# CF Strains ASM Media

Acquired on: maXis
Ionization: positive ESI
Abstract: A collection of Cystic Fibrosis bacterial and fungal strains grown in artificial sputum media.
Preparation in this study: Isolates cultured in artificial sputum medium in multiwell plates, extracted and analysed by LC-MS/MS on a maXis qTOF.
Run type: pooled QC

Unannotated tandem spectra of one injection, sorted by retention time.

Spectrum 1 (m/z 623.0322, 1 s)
623.036 = 999 | 558.016 = 287 | 540.006 = 892 | 493.996 = 115 | 477.987 = 496
475.996 = 225 | 457.980 = 115 | 415.970 = 232 | 411.977 = 115 | 393.966 = 115
351.955 = 148 | 331.954 = 112 | 274.928 = 130 | 208.963 = 111

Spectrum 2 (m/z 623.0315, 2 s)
623.035 = 683 | 558.014 = 419 | 540.006 = 999 | 519.996 = 151 | 477.992 = 241
475.994 = 333 | 455.983 = 131 | 415.971 = 244 | 414.971 = 124 | 393.974 = 360
332.957 = 127 | 309.956 = 128 | 288.932 = 133 | 149.947 = 125

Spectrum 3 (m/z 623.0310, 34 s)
623.032 = 828 | 558.022 = 324 | 540.010 = 999 | 477.990 = 468 | 475.993 = 237
457.982 = 248 | 415.968 = 181 | 413.972 = 210 | 395.965 = 198 | 393.968 = 262
353.957 = 170 | 351.959 = 306 | 292.926 = 116 | 269.977 = 113

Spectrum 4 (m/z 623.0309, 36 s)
623.031 = 999 | 558.014 = 271 | 541.015 = 252 | 540.006 = 879 | 477.989 = 671
475.991 = 157 | 455.987 = 230 | 415.975 = 221 | 413.972 = 207 | 393.973 = 252
353.950 = 186 | 333.954 = 180 | 331.955 = 161 | 310.934 = 161

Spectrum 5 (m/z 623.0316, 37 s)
623.037 = 999 | 558.015 = 197 | 540.008 = 858 | 478.984 = 167 | 477.989 = 369
475.984 = 225 | 455.988 = 206 | 415.974 = 402 | 413.976 = 191 | 331.951 = 169
329.952 = 221 | 289.941 = 135 | 204.969 = 120 | 125.993 = 169

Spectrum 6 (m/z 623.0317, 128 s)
623.031 = 999 | 558.015 = 380 | 541.011 = 208 | 540.003 = 743 | 477.991 = 413
475.995 = 353 | 455.991 = 196 | 415.972 = 182 | 395.958 = 180 | 393.965 = 314
353.957 = 196 | 309.953 = 299 | 292.921 = 196 | 287.950 = 173

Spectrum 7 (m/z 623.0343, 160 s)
623.033 = 999 | 602.042 = 135 | 558.015 = 357 | 541.008 = 168 | 540.008 = 560
539.942 = 116 | 521.592 = 125 | 477.991 = 198 | 475.987 = 302 | 456.977 = 135
455.986 = 376 | 414.966 = 141 | 393.968 = 203 | 270.008 = 118

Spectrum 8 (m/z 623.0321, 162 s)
623.030 = 999 | 558.018 = 339 | 541.010 = 163 | 540.008 = 785 | 477.992 = 242
475.996 = 238 | 457.995 = 190 | 455.997 = 292 | 415.971 = 370 | 413.970 = 159
393.965 = 238 | 351.955 = 159 | 309.948 = 221 | 204.976 = 163

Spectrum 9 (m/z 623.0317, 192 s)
623.034 = 999 | 619.736 = 125 | 559.017 = 148 | 558.017 = 198 | 540.006 = 757
523.855 = 139 | 478.995 = 151 | 477.988 = 418 | 455.990 = 338 | 415.969 = 338
414.959 = 166 | 413.980 = 223 | 393.965 = 233 | 331.952 = 151

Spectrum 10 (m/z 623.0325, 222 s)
623.032 = 999 | 558.016 = 498 | 556.605 = 151 | 541.011 = 227 | 540.008 = 903
494.011 = 172 | 477.991 = 566 | 476.988 = 159 | 475.999 = 321 | 455.985 = 282
435.977 = 221 | 413.984 = 153 | 393.969 = 155 | 351.954 = 200

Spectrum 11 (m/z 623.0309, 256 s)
623.032 = 649 | 558.020 = 275 | 541.011 = 147 | 540.007 = 999 | 520.285 = 119
477.987 = 140 | 475.994 = 268 | 455.988 = 201 | 413.974 = 204 | 393.969 = 282
393.043 = 121 | 354.936 = 168 | 281.216 = 139 | 226.973 = 137

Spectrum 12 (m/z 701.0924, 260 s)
373.052 = 35 | 357.045 = 66 | 356.047 = 199 | 355.045 = 999 | 335.062 = 38
334.066 = 125 | 333.062 = 382 | 311.078 = 38

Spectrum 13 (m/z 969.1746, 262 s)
741.035 = 98 | 663.108 = 104 | 662.090 = 162 | 661.250 = 106 | 661.117 = 187
660.097 = 344 | 659.096 = 999 | 526.068 = 106 | 449.014 = 98 | 371.023 = 109
355.043 = 455 | 354.079 = 133 | 333.065 = 337 | 311.081 = 186

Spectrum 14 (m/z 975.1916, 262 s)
665.118 = 35 | 357.047 = 92 | 356.048 = 221 | 355.045 = 999 | 333.062 = 111

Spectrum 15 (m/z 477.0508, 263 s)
437.019 = 129 | 386.049 = 91 | 385.142 = 95 | 385.048 = 999 | 384.974 = 124
370.043 = 93 | 367.105 = 128 | 367.034 = 365 | 350.023 = 93 | 349.025 = 190
333.060 = 157 | 311.079 = 91 | 197.990 = 100 | 164.917 = 128

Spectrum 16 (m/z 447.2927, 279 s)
447.295 = 999 | 362.984 = 110 | 334.819 = 123 | 313.199 = 115 | 296.051 = 143
294.016 = 104 | 278.947 = 125 | 268.930 = 97 | 261.909 = 102 | 248.816 = 138
212.035 = 112 | 172.028 = 110 | 135.080 = 173 | 80.056 = 119

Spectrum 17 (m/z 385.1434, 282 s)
295.887 = 117 | 262.082 = 148 | 218.042 = 142 | 215.105 = 125 | 214.124 = 113
214.096 = 256 | 214.005 = 117 | 204.038 = 131 | 200.119 = 178 | 198.103 = 999
167.020 = 121 | 164.928 = 113 | 161.007 = 119 | 119.937 = 133

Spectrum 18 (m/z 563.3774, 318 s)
563.378 = 999 | 411.006 = 149 | 395.095 = 129 | 393.000 = 137 | 362.042 = 177
356.803 = 143 | 323.127 = 152 | 301.218 = 160 | 259.117 = 175 | 198.926 = 155
190.074 = 126 | 173.853 = 140 | 169.017 = 180 | 110.069 = 146

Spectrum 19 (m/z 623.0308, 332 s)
623.032 = 589 | 621.418 = 626 | 558.018 = 254 | 540.998 = 195 | 540.005 = 983
477.987 = 392 | 475.992 = 236 | 456.038 = 163 | 415.976 = 303 | 413.979 = 179
353.952 = 362 | 352.976 = 190 | 323.104 = 254 | 322.104 = 999

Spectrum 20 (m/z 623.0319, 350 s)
623.031 = 880 | 558.016 = 571 | 540.007 = 999 | 478.994 = 169 | 478.000 = 239
455.992 = 366 | 415.967 = 292 | 413.980 = 345 | 411.987 = 192 | 394.955 = 177
354.937 = 273 | 331.948 = 283 | 290.933 = 171 | 182.973 = 294

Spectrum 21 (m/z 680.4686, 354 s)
636.425 = 283 | 635.367 = 302 | 533.986 = 302 | 529.585 = 283 | 469.026 = 466
443.024 = 283 | 383.241 = 276 | 372.012 = 447 | 337.130 = 394 | 336.123 = 999
267.036 = 283 | 133.978 = 342 | 115.956 = 407 | 115.033 = 322

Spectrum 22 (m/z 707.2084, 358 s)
651.243 = 91 | 542.049 = 92 | 456.921 = 88 | 416.101 = 941 | 404.043 = 90
398.091 = 473 | 395.679 = 91 | 392.109 = 88 | 337.120 = 406 | 336.121 = 999
289.036 = 103 | 208.957 = 92 | 184.075 = 174 | 151.007 = 103

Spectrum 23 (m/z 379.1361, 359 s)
342.117 = 131 | 338.124 = 71 | 337.123 = 155 | 336.202 = 72 | 336.121 = 999
333.706 = 65 | 328.099 = 174 | 319.103 = 66 | 308.089 = 63 | 289.152 = 77
270.101 = 89 | 268.095 = 91 | 244.069 = 63 | 145.986 = 73

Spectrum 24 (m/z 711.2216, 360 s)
652.010 = 116 | 649.019 = 103 | 598.985 = 120 | 451.212 = 101 | 446.180 = 126
417.109 = 305 | 416.100 = 999 | 399.110 = 151 | 398.089 = 707 | 390.109 = 101
336.124 = 284 | 310.072 = 109 | 258.168 = 97 | 254.083 = 118

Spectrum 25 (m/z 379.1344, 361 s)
342.114 = 135 | 338.121 = 83 | 337.126 = 209 | 336.121 = 999 | 328.104 = 75
325.221 = 68 | 305.091 = 60 | 299.045 = 61 | 288.932 = 60 | 279.011 = 58
269.948 = 56 | 268.097 = 83 | 164.117 = 56 | 143.099 = 74

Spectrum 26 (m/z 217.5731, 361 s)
213.111 = 337 | 212.108 = 999 | 200.108 = 222 | 196.118 = 238 | 190.086 = 364
189.130 = 202 | 188.101 = 298 | 188.082 = 238 | 188.063 = 182 | 171.101 = 248
162.092 = 430 | 146.060 = 245 | 117.023 = 172 | 105.989 = 255

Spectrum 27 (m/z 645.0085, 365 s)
337.123 = 51 | 336.165 = 39 | 336.120 = 999 | 315.142 = 56 | 314.135 = 122
268.095 = 191

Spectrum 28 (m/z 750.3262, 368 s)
649.034 = 105 | 606.582 = 121 | 590.975 = 101 | 573.926 = 117 | 496.305 = 115
437.190 = 181 | 403.876 = 117 | 338.126 = 109 | 336.121 = 999 | 268.092 = 117
215.140 = 109 | 200.189 = 140 | 199.069 = 99 | 116.136 = 138

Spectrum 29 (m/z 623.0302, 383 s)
623.033 = 999 | 558.012 = 473 | 541.005 = 286 | 540.008 = 698 | 519.003 = 137
496.000 = 218 | 477.989 = 392 | 475.993 = 222 | 455.981 = 298 | 353.956 = 155
329.956 = 189 | 242.943 = 145 | 182.967 = 139 | 125.991 = 191

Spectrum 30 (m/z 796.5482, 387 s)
796.542 = 999 | 794.544 = 201 | 793.486 = 189 | 792.607 = 453 | 666.500 = 189
662.918 = 231 | 577.513 = 197 | 576.744 = 189 | 517.817 = 239 | 468.966 = 319
319.187 = 223 | 194.028 = 277 | 184.090 = 214 | 172.989 = 231

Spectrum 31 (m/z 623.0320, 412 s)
623.029 = 999 | 565.253 = 174 | 558.020 = 209 | 540.008 = 836 | 477.989 = 706
475.993 = 269 | 455.990 = 216 | 415.970 = 354 | 415.742 = 187 | 308.017 = 172
289.943 = 148 | 212.936 = 163 | 161.853 = 150 | 112.028 = 150

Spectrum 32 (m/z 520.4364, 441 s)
517.347 = 74 | 351.220 = 74 | 312.893 = 106 | 301.145 = 80 | 281.213 = 88
280.101 = 77 | 244.887 = 74 | 243.285 = 181 | 242.282 = 999 | 208.963 = 99
206.988 = 87 | 184.069 = 87 | 149.016 = 72 | 86.102 = 106

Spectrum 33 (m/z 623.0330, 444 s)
623.030 = 519 | 558.009 = 454 | 541.010 = 450 | 540.005 = 999 | 477.988 = 274
475.995 = 244 | 455.989 = 234 | 416.974 = 161 | 415.971 = 214 | 331.953 = 197
300.979 = 131 | 268.007 = 159 | 250.150 = 165 | 247.932 = 131

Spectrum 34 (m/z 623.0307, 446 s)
623.032 = 781 | 558.016 = 359 | 541.550 = 220 | 540.005 = 999 | 499.671 = 193
477.990 = 319 | 475.991 = 193 | 415.966 = 299 | 374.030 = 180 | 354.949 = 180
353.947 = 209 | 352.961 = 185 | 191.970 = 177 | 125.995 = 180

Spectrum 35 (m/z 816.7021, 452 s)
675.638 = 218 | 633.587 = 105 | 618.555 = 111 | 581.010 = 103 | 542.495 = 105
537.405 = 95 | 447.332 = 157 | 361.974 = 99 | 351.208 = 95 | 254.819 = 113
225.022 = 135 | 207.944 = 99 | 184.074 = 999 | 96.075 = 109

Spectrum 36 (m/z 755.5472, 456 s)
752.526 = 97 | 751.517 = 106 | 697.507 = 100 | 513.299 = 68 | 491.191 = 70
359.143 = 68 | 342.188 = 68 | 200.102 = 68 | 185.079 = 73 | 184.073 = 999
167.887 = 69 | 129.104 = 75 | 105.068 = 85 | 86.100 = 70

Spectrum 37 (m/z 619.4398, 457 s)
619.432 = 247 | 558.016 = 900 | 540.006 = 999 | 477.986 = 686 | 475.988 = 297
457.985 = 250 | 455.990 = 330 | 440.146 = 264 | 413.974 = 330 | 373.967 = 326
352.944 = 264 | 289.943 = 214 | 274.934 = 303 | 246.919 = 228

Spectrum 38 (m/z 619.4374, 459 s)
619.435 = 987 | 558.012 = 598 | 546.227 = 450 | 540.008 = 783 | 533.990 = 358
479.018 = 358 | 477.986 = 999 | 475.991 = 426 | 457.978 = 351 | 450.068 = 345
415.970 = 500 | 397.948 = 407 | 393.967 = 364 | 209.118 = 376

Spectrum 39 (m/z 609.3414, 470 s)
609.339 = 999 | 592.533 = 70 | 517.324 = 74 | 425.404 = 106 | 425.105 = 65
346.427 = 83 | 243.123 = 79 | 230.102 = 73 | 199.041 = 74 | 193.093 = 91
184.083 = 79 | 164.920 = 71 | 115.965 = 74 | 109.106 = 101

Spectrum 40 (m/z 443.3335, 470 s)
443.336 = 999 | 441.365 = 62 | 439.525 = 75 | 439.179 = 47 | 421.228 = 105
403.193 = 58 | 399.255 = 54 | 355.243 = 65 | 334.895 = 105 | 324.186 = 114
300.277 = 92 | 267.059 = 75 | 235.168 = 82

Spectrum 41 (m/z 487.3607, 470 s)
487.358 = 999 | 410.184 = 82 | 398.267 = 87 | 388.975 = 107 | 372.177 = 93
285.184 = 91 | 267.787 = 95 | 261.115 = 107 | 243.278 = 80 | 215.129 = 78
198.875 = 111 | 186.151 = 126 | 184.074 = 107 | 158.968 = 80

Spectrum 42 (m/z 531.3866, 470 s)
531.385 = 999 | 411.401 = 106 | 334.965 = 112 | 311.253 = 115 | 308.157 = 110
305.289 = 123 | 304.078 = 128 | 242.289 = 139 | 224.125 = 117 | 207.097 = 135
184.071 = 154 | 167.087 = 104 | 164.933 = 115 | 143.016 = 143

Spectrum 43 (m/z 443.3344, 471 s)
443.332 = 999 | 371.188 = 72 | 286.757 = 93 | 262.121 = 72 | 200.133 = 77
184.077 = 87 | 123.084 = 88

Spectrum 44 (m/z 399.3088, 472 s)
399.309 = 999 | 362.170 = 122 | 345.240 = 99 | 315.162 = 141 | 305.865 = 141
299.038 = 110 | 283.264 = 103 | 257.121 = 89 | 224.989 = 99 | 216.022 = 99
192.957 = 114 | 184.070 = 185 | 165.086 = 99 | 124.087 = 135

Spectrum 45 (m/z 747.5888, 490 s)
745.333 = 85 | 721.480 = 116 | 714.444 = 88 | 606.562 = 99 | 605.551 = 275
603.534 = 268 | 601.138 = 88 | 482.350 = 86 | 310.298 = 119 | 308.295 = 111
277.217 = 93 | 241.038 = 97 | 184.072 = 999 | 135.114 = 102

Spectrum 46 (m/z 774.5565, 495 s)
774.567 = 191 | 772.536 = 134 | 633.571 = 155 | 566.274 = 99 | 506.887 = 81
341.306 = 90 | 282.124 = 77 | 211.207 = 108 | 185.073 = 99 | 184.073 = 999
132.081 = 77 | 109.025 = 113 | 96.087 = 90 | 95.084 = 104

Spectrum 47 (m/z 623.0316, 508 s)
623.036 = 999 | 606.598 = 249 | 540.002 = 721 | 477.984 = 383 | 475.988 = 267
413.968 = 301 | 393.974 = 293 | 352.942 = 253 | 351.955 = 438 | 349.965 = 271
336.942 = 226 | 291.950 = 230 | 274.934 = 364 | 264.269 = 497

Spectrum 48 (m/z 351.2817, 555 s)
349.182 = 171 | 301.131 = 154 | 265.272 = 125 | 264.268 = 620 | 246.111 = 179
230.140 = 123 | 225.165 = 123 | 184.072 = 999 | 145.046 = 135 | 143.009 = 130
141.104 = 135 | 125.001 = 164 | 99.064 = 164 | 98.981 = 123

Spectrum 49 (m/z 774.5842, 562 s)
659.574 = 96 | 633.573 = 193 | 516.339 = 81 | 237.190 = 113 | 225.013 = 85
205.147 = 97 | 195.005 = 93 | 185.078 = 163 | 184.104 = 97 | 184.074 = 999
151.112 = 112 | 135.133 = 88 | 121.095 = 88 | 119.098 = 90

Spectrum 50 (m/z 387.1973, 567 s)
387.197 = 999 | 385.289 = 103 | 385.257 = 135 | 384.284 = 107 | 341.196 = 114
324.321 = 118 | 322.316 = 105 | 316.305 = 148 | 294.827 = 101 | 273.983 = 103
236.978 = 94 | 184.071 = 186 | 111.112 = 141 | 107.082 = 92

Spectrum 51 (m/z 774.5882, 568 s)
634.608 = 142 | 633.577 = 226 | 508.934 = 87 | 395.205 = 96 | 338.264 = 88
323.258 = 120 | 319.346 = 116 | 275.234 = 99 | 246.070 = 87 | 186.076 = 84
185.075 = 183 | 184.071 = 999 | 130.158 = 83 | 124.997 = 132

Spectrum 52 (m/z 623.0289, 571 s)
623.026 = 578 | 605.648 = 215 | 567.850 = 227 | 540.011 = 576 | 478.975 = 260
477.984 = 572 | 475.992 = 321 | 415.970 = 230 | 413.978 = 269 | 366.297 = 218
282.279 = 248 | 265.269 = 233 | 264.267 = 999 | 257.245 = 221

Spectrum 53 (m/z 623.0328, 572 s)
623.034 = 999 | 605.583 = 190 | 604.592 = 159 | 563.533 = 131 | 511.210 = 157
424.821 = 134 | 405.362 = 150 | 291.207 = 127 | 282.304 = 127 | 282.276 = 389
264.264 = 652 | 205.090 = 199 | 126.090 = 138 | 104.122 = 159

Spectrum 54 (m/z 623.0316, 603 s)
623.032 = 666 | 558.023 = 299 | 541.019 = 215 | 540.006 = 775 | 475.991 = 292
455.986 = 213 | 433.971 = 184 | 415.967 = 181 | 413.982 = 238 | 338.341 = 270
282.283 = 211 | 265.269 = 338 | 264.268 = 999 | 252.268 = 224

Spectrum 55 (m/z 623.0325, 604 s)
623.035 = 804 | 620.366 = 281 | 540.005 = 910 | 478.046 = 274 | 477.997 = 421
415.974 = 249 | 413.969 = 370 | 331.954 = 329 | 282.275 = 648 | 265.277 = 674
264.268 = 999 | 245.936 = 249 | 238.254 = 255 | 93.069 = 274

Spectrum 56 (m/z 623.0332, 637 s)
623.035 = 600 | 621.489 = 442 | 620.369 = 363 | 619.365 = 332 | 574.363 = 261
558.017 = 296 | 540.006 = 632 | 393.975 = 403 | 363.291 = 292 | 283.290 = 257
265.272 = 300 | 264.268 = 999 | 232.171 = 257 | 145.015 = 249

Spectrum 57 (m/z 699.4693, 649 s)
641.508 = 234 | 563.619 = 140 | 563.502 = 132 | 515.319 = 169 | 430.268 = 155
359.207 = 145 | 359.034 = 137 | 341.031 = 157 | 309.159 = 150 | 255.184 = 155
184.073 = 999 | 164.013 = 140 | 117.087 = 132 | 82.955 = 137

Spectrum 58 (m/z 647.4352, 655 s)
647.433 = 105 | 645.586 = 98 | 630.626 = 83 | 608.299 = 88 | 352.323 = 91
312.109 = 110 | 310.307 = 116 | 283.285 = 119 | 282.281 = 170 | 265.272 = 158
264.267 = 999 | 262.250 = 158 | 203.193 = 85 | 97.103 = 144

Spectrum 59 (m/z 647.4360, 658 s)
647.433 = 251 | 630.611 = 83 | 608.461 = 69 | 560.523 = 69 | 389.348 = 77
282.279 = 348 | 278.254 = 68 | 265.272 = 227 | 264.269 = 999 | 262.253 = 109
243.204 = 84 | 185.192 = 79 | 80.048 = 73 | 53.920 = 91

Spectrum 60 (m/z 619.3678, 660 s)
619.367 = 553 | 617.478 = 539 | 616.357 = 397 | 560.510 = 446 | 540.005 = 694
369.226 = 418 | 362.304 = 404 | 299.055 = 390 | 265.268 = 397 | 264.269 = 999
224.033 = 390 | 194.069 = 468 | 185.028 = 482 | 180.876 = 496

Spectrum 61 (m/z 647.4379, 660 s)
647.430 = 398 | 630.617 = 97 | 622.780 = 98 | 588.525 = 103 | 286.270 = 93
284.294 = 105 | 283.283 = 144 | 282.277 = 328 | 280.704 = 100 | 265.269 = 233
264.270 = 999 | 249.751 = 100 | 133.100 = 110 | 79.053 = 164

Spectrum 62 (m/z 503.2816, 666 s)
503.277 = 999 | 501.382 = 215 | 501.340 = 302 | 500.513 = 132 | 457.277 = 164
373.163 = 141 | 304.095 = 143 | 242.197 = 168 | 215.175 = 152 | 203.052 = 148
187.118 = 139 | 184.887 = 119 | 133.096 = 161 | 96.921 = 123

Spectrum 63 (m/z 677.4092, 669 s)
677.404 = 999 | 675.428 = 130 | 674.643 = 179 | 637.077 = 127 | 634.581 = 145
618.509 = 140 | 611.755 = 127 | 537.497 = 282 | 383.217 = 122 | 348.754 = 127
344.974 = 122 | 322.270 = 115 | 309.215 = 140 | 288.946 = 120

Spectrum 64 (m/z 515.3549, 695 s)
515.353 = 999 | 469.345 = 120 | 469.314 = 207 | 427.087 = 127 | 415.812 = 101
381.799 = 137 | 309.814 = 118 | 283.257 = 99 | 256.263 = 115 | 221.227 = 106
190.870 = 108 | 185.975 = 106 | 184.890 = 106 | 89.061 = 144

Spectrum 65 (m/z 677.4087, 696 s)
677.410 = 999 | 675.651 = 136 | 675.393 = 136 | 616.554 = 150 | 615.527 = 128
537.492 = 155 | 411.389 = 128 | 392.421 = 186 | 369.356 = 128 | 321.200 = 178
310.318 = 194 | 292.295 = 169 | 207.105 = 128 | 140.969 = 144

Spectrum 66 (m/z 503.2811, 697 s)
503.281 = 999 | 501.429 = 140 | 500.290 = 128 | 494.076 = 109 | 458.512 = 109
458.273 = 109 | 457.272 = 109 | 437.181 = 132 | 377.151 = 107 | 336.986 = 128
293.134 = 105 | 271.088 = 109 | 250.068 = 124 | 137.062 = 105

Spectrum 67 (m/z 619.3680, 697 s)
619.366 = 999 | 560.546 = 282 | 558.005 = 199 | 540.008 = 221 | 496.017 = 186
455.983 = 259 | 405.287 = 189 | 379.130 = 192 | 354.932 = 211 | 313.202 = 234
280.262 = 227 | 264.270 = 368 | 135.117 = 189 | 97.101 = 234

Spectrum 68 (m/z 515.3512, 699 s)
515.352 = 999 | 513.477 = 126 | 469.308 = 126 | 427.804 = 113 | 374.276 = 155
370.823 = 107 | 365.787 = 107 | 359.153 = 126 | 336.796 = 135 | 298.879 = 118
284.254 = 126 | 283.265 = 238 | 208.882 = 105 | 182.961 = 146

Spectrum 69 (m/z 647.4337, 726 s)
647.432 = 419 | 569.576 = 132 | 515.368 = 108 | 512.232 = 117 | 400.268 = 102
389.249 = 196 | 283.276 = 242 | 282.282 = 268 | 265.271 = 183 | 264.269 = 999
234.175 = 108 | 186.132 = 106 | 117.091 = 104 | 83.065 = 117

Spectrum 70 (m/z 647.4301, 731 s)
647.423 = 222 | 594.906 = 141 | 583.403 = 143 | 488.204 = 158 | 282.277 = 222
280.261 = 139 | 265.271 = 285 | 264.267 = 999 | 252.269 = 137 | 218.924 = 137
206.891 = 137 | 133.100 = 137 | 83.069 = 141 | 81.068 = 156

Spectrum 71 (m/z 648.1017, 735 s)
632.624 = 107 | 631.619 = 111 | 570.797 = 134 | 446.273 = 115 | 350.207 = 117
341.197 = 126 | 283.281 = 115 | 282.281 = 227 | 264.269 = 999 | 233.176 = 107
209.087 = 113 | 200.119 = 285 | 186.121 = 241 | 117.088 = 120

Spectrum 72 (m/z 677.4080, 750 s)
677.404 = 999 | 639.999 = 105 | 631.399 = 129 | 586.522 = 145 | 554.055 = 107
551.331 = 136 | 480.830 = 107 | 350.199 = 114 | 332.280 = 110 | 310.835 = 150
230.137 = 176 | 227.212 = 102 | 215.166 = 105 | 173.119 = 107

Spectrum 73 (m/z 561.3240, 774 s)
561.324 = 999 | 559.519 = 249 | 559.381 = 540 | 558.614 = 130 | 558.318 = 150
519.270 = 123 | 516.315 = 123 | 515.318 = 172 | 457.283 = 143 | 399.124 = 125
369.876 = 128 | 294.306 = 150 | 281.297 = 164 | 247.041 = 125

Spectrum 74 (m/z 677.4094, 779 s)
677.408 = 999 | 664.480 = 99 | 663.466 = 106 | 607.393 = 233 | 552.313 = 108
551.331 = 146 | 535.972 = 112 | 496.292 = 133 | 476.851 = 97 | 439.205 = 114
282.288 = 125 | 252.268 = 106 | 208.007 = 112 | 87.047 = 144

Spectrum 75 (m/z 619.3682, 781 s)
619.374 = 999 | 617.513 = 320 | 617.394 = 207 | 616.584 = 821 | 604.606 = 168
515.324 = 210 | 478.972 = 175 | 477.995 = 181 | 417.240 = 233 | 282.282 = 171
265.274 = 197 | 252.270 = 226 | 211.208 = 223 | 165.010 = 158

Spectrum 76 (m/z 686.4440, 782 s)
686.439 = 643 | 619.516 = 210 | 618.517 = 617 | 617.512 = 999 | 528.115 = 153
443.247 = 164 | 316.282 = 184 | 226.958 = 142 | 215.161 = 153 | 177.116 = 153
157.120 = 147 | 121.098 = 224 | 90.976 = 156 | 89.062 = 144

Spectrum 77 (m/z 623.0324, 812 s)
623.032 = 999 | 558.012 = 342 | 541.007 = 157 | 540.008 = 889 | 477.990 = 250
475.989 = 382 | 455.989 = 199 | 415.974 = 142 | 413.982 = 157 | 408.077 = 148
393.969 = 327 | 353.955 = 146 | 287.946 = 137 | 206.971 = 195
